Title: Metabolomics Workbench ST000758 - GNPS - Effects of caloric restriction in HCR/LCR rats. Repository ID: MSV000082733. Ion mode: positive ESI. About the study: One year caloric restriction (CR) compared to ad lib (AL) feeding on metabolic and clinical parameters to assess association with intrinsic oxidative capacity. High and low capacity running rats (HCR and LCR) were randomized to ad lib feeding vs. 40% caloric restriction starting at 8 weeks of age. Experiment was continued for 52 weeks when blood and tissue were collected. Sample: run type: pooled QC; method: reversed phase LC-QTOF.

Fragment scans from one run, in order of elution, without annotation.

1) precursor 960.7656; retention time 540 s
337.2762:7 599.5084:39 621.5090:7 623.5036:15 625.5128:7 645.5079:7 907.7741:7 925.7322:100 943.7318:14 943.7729:8

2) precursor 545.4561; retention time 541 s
133.0966:3 191.1069:4 219.0997:2 219.1181:4 233.1523:9 275.1603:21 279.0291:2 293.1809:7 527.5377:7 545.4556:100

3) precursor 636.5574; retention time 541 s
161.0957:24 203.1064:20 217.1586:6 219.1013:18 275.1617:15 276.1729:8 473.3982:40 529.4597:100 545.4533:38 546.4702:26

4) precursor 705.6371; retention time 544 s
147.1178:3 161.1309:4 243.2114:2 301.2150:5 302.2180:4 367.3376:5 368.3375:5 369.3517:72 370.3555:100 670.5616:35

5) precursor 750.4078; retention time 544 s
88.1133:14 287.2718:2 369.3506:11 397.3825:32 693.3586:4 709.3773:100 733.6113:2 750.4038:12

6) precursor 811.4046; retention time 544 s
184.0708:3 693.3569:1 707.5288:1 709.3777:37 749.0060:1 751.6388:2 808.7899:1 811.4056:100

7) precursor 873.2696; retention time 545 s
59.0626:5 184.0700:1 561.4813:3 767.5049:1 855.7090:2 855.7278:11 856.7207:16 873.2654:100

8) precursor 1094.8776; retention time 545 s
301.2194:13 367.3364:15 368.1759:7 369.3502:100 391.2766:14 669.5579:72 703.5579:14 704.5719:28 704.6089:28 1094.8741:48

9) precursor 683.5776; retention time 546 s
303.2298:14 367.3352:31 368.3411:35 369.3567:11 370.3539:16 371.3554:17 381.3496:60 647.4691:13 648.5736:11 683.5745:100

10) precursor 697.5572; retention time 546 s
161.1318:3 293.2102:7 294.2142:6 311.2183:7 312.2225:5 369.3502:66 370.3533:100 662.5543:3 679.6802:4 680.5626:5

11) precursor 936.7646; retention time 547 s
309.2245:3 575.5026:70 599.5020:4 601.5237:4 621.4858:5 645.4814:5 901.7266:51 919.7267:5 919.7592:2 936.7554:100

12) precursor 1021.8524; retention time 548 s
59.0624:2 102.1272:9 125.1075:1 205.0822:3 961.5200:3 961.7312:5 961.7563:7 1021.8444:100

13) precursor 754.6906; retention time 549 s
88.1133:23 89.1167:2 215.1783:1 369.3545:15 370.3677:7 386.1655:1 677.5656:3 694.5797:4 713.3853:4 754.6873:100

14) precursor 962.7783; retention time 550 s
601.5191:31 621.4894:2 623.5123:4 625.5186:9 645.4911:5 647.5104:2 927.7428:53 945.7324:3 945.7796:3 962.7701:100

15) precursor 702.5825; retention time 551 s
161.1332:5 299.2052:6 317.2102:33 355.0728:4 367.3423:4 369.3526:100 370.3638:5 429.0859:4 685.5362:16 685.5647:43

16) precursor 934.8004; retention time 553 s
369.3537:3 575.5013:18 605.5540:7 615.5001:8 617.5115:6 637.4778:6 661.4809:10 899.7661:8 917.7219:41 934.7908:100

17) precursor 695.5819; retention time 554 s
147.1174:1 149.1318:1 287.2783:1 308.2562:1 309.2395:6 327.2496:11 369.3514:13 580.5400:8 693.3593:1 695.5910:100

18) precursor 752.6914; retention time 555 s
88.1134:31 343.2225:1 365.1514:2 366.1612:2 369.3465:1 383.1664:2 711.5589:3 711.5786:2 752.6891:100

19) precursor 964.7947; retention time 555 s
601.5192:10 602.5227:8 603.5247:6 603.5508:5 647.4986:11 649.5123:6 911.7634:3 929.7549:83 947.7588:4 964.7876:100

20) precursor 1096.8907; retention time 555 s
303.2318:8 367.3358:8 369.3517:100 391.2840:11 671.5757:57 688.5994:2 706.6126:41 1096.8873:27

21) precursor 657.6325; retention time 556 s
298.0175:15 359.3535:34 369.3458:22 370.3461:16 440.3816:10 622.4219:12 639.6027:17 639.6278:100 640.4305:10 640.6216:32

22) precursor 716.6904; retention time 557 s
59.0630:16 319.2370:2 369.3490:2 369.3659:2 370.3515:2 381.3611:2 383.3689:3 699.5710:5 699.6017:3 716.6945:100

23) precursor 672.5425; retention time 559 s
135.1169:3 147.1168:5 161.1328:5 243.2103:3 303.2317:8 304.2346:5 367.3340:4 368.3394:5 369.3517:74 370.3549:100

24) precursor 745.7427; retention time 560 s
59.0634:5 88.0767:1 88.1133:62 369.3573:2 383.3666:6 384.3721:7 687.5675:9 710.5933:2 745.7423:100

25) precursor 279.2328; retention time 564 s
98.9764:100 116.9866:6 149.0240:31 158.9980:65 159.0333:38 177.0090:12 177.0459:8 201.0469:17 219.0558:18 219.0928:8

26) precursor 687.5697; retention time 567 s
135.1178:2 147.1168:3 161.1325:3 243.2122:2 259.2408:2 301.2171:5 318.2129:2 319.2264:33 369.3523:97 687.5668:100

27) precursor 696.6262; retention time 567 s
147.1172:3 161.1320:2 279.2320:3 369.3529:6 381.3525:29 383.3672:100 581.5267:3 581.5496:3 661.5858:23

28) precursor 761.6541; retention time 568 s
59.0612:6 74.0977:4 184.0713:5 333.1754:11 351.1834:11 369.3534:8 370.3604:2 393.1934:3 701.5825:3 761.6608:100

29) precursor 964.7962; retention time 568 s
309.2199:3 601.5150:3 603.5353:41 627.5350:5 643.5185:3 647.5033:7 665.5073:5 929.7641:49 947.7652:6 964.7913:100

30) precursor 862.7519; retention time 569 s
200.2367:10 277.2140:7 549.4880:13 551.5026:25 563.4673:6 577.5192:6 589.4834:57 827.7168:5 845.7231:64 862.7432:100
